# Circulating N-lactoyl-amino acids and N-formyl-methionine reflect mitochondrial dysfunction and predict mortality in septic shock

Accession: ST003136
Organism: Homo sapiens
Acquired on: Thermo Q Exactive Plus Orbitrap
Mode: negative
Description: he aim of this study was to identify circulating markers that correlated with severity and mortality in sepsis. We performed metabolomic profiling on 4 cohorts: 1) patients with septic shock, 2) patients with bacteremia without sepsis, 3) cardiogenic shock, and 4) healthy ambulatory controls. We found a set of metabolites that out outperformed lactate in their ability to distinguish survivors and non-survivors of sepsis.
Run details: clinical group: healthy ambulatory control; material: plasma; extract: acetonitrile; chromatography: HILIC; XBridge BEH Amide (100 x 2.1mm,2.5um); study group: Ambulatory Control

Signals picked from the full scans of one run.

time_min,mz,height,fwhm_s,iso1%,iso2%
2.13,344.017,2.7e4,10,-,-
2.15,100.004,6.1e5,14,4,-
2.15,574.252,6.0e5,13,28,96
2.15,160.843,2.0e5,11,-,-
2.15,337.004,2.0e5,12,20,99
2.15,181.842,1.5e5,16,-,-
2.15,604.282,1.0e5,14,-,-
2.15,602.264,1.0e5,13,44,-
2.15,78.917,9.7e4,13,-,-
2.15,602.284,8.5e4,13,-,-
2.15,561.207,7.6e4,11,-,-
2.15,78.942,6.7e4,11,-,-
2.15,222.765,5.8e4,17,-,-
2.15,411.056,5.7e4,13,-,-
2.15,622.252,5.4e4,11,-,-
2.15,228.954,5.2e4,8,-,-
2.15,224.763,5.1e4,16,-,-
2.15,301.683,4.1e4,14,-,-
2.15,179.868,3.9e4,10,-,-
2.15,678.157,3.4e4,10,-,-
2.15,266.919,3.4e4,7,-,-
2.15,447.203,3.1e4,14,-,-
2.15,207.051,3.0e4,10,-,-
2.15,578.300,2.5e4,17,-,-
2.15,490.010,2.5e4,11,-,-
2.17,531.179,3.0e5,13,33,-
2.17,78.921,8.4e4,10,-,-
2.17,563.205,6.6e4,11,-,-
2.17,198.799,5.9e4,11,-,-
2.17,479.148,5.3e4,12,-,-
2.17,624.249,4.9e4,12,-,-
2.17,567.255,4.2e4,13,-,-
2.17,179.930,4.0e4,12,-,-
2.17,398.043,3.8e4,13,-,-
2.17,270.928,3.3e4,12,-,-
2.17,226.956,3.2e4,12,-,-
2.17,861.550,2.9e4,10,-,-
2.17,405.265,2.6e4,19,-,-
2.17,118.911,2.6e4,16,-,-
2.19,80.941,8.9e4,8,-,-
